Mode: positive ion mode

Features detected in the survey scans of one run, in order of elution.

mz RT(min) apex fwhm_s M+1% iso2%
169.978 9.60 1.2e1 7 - -
100.014 9.60 8.1e0 5 - -
147.970 9.60 6.1e0 5 - -
171.155 9.61 3.0e0 4 - -
111.520 9.61 2.1e1 23 - -
176.983 9.61 7.1e0 3 - -
149.948 9.61 5.1e0 5 - -
155.982 9.61 4.1e0 4 - -
142.995 9.63 6.1e0 4 - -
114.076 9.63 4.1e0 4 - -
109.513 9.64 3.0e0 4 - -
184.982 9.65 1.4e1 7 - -
110.519 9.65 8.1e0 6 - -
117.963 9.67 1.1e1 10 - -
112.515 9.67 1.0e1 6 - -
100.010 9.67 6.1e0 3 - -
155.995 9.67 5.1e0 4 - -
126.961 9.67 8.1e0 6 - -
101.075 9.68 9.1e0 3 - -
124.958 9.68 4.1e0 3 - -
159.963 9.69 1.5e1 5 - -
130.965 9.70 4.3e1 8 - -
100.012 9.70 8.1e0 10 - -
128.037 9.71 3.0e0 7 - -
101.068 9.72 5.1e0 6 - -
143.039 9.73 6.3e0 5 - -
103.503 9.73 4.1e0 4 - -
158.006 9.74 1.5e1 8 - -
159.970 9.74 1.2e1 5 - -
145.956 9.75 1.2e1 6 - -
102.128 9.75 7.1e0 6 - -
138.990 9.75 5.1e0 4 - -
130.009 9.76 1.0e1 4 - -
944.724 9.76 3.0e0 5 - -
241.894 9.77 1.6e1 5 - -
169.985 9.77 1.5e1 4 - -
274.861 9.77 3.0e0 4 - -
141.966 9.78 4.1e1 3 - -
114.071 9.78 4.1e0 4 - -
137.959 9.78 3.0e0 3 - -
111.984 9.78 2.4e1 4 - -
115.970 9.78 1.5e1 4 - -
114.970 9.78 9.1e0 5 - -
130.003 9.78 8.9e0 9 - -
125.971 9.78 6.3e0 4 - -
147.970 9.78 4.1e0 3 - -
159.966 9.79 1.6e1 3 - -
254.914 9.79 4.1e0 5 - -
124.967 9.80 5.1e0 3 - -
154.990 9.82 1.8e1 4 - -
303.887 9.82 6.1e0 4 - -
101.506 9.82 5.1e0 5 - -
111.120 9.82 3.0e0 5 - -
184.993 9.83 2.0e1 3 - -
113.014 9.83 9.0e0 9 - -
147.967 9.83 7.2e0 6 - -
129.135 9.83 3.0e0 5 - -
187.965 9.84 4.7e0 5 - -
145.929 9.85 1.5e1 4 - -
112.521 9.85 1.2e1 4 - -
282.923 9.85 6.1e0 4 - -
130.968 9.87 4.3e1 5 - -
159.964 9.88 8.5e0 5 - -
243.882 9.88 6.7e0 4 - -
100.959 9.88 4.1e0 5 - -
101.071 9.89 7.8e0 3 - -
259.891 9.89 3.2e0 7 - -
143.955 9.89 1.4e1 6 - -
145.954 9.89 1.2e1 5 - -
140.955 9.89 1.0e1 5 - -
144.983 9.89 9.1e0 5 - -
109.021 9.89 4.1e0 6 - -
157.999 9.90 1.7e1 6 - -
100.008 9.90 8.1e0 9 - -
156.999 9.90 7.2e0 5 - -
176.972 9.90 6.1e0 7 - -
145.936 9.91 1.1e1 5 - -
110.016 9.92 2.9e1 6 - -
110.516 9.92 4.1e0 4 - -
182.971 9.94 2.0e1 4 - -
138.980 9.94 4.1e0 5 - -
130.969 9.94 4.1e1 16 - -
101.076 9.95 7.0e0 3 - -
130.009 9.96 1.0e1 7 - -
273.153 9.97 4.1e0 4 - -
111.982 9.98 1.5e1 5 - -
410.804 9.98 6.1e0 4 - -
171.997 9.99 1.1e1 6 - -
112.963 10.00 1.1e1 7 - -
112.113 10.00 3.0e0 3 - -
139.990 10.01 2.9e1 13 - -
158.003 10.01 2.1e1 17 - -
140.998 10.01 1.4e1 2 - -
460.263 10.01 1.1e1 4 - -
446.266 10.01 1.1e1 5 - -
154.993 10.02 2.0e1 4 - -
187.960 10.02 9.1e0 4 - -
153.011 10.04 4.1e0 4 - -
241.884 10.05 2.0e1 7 - -
163.995 10.05 5.1e0 4 - -
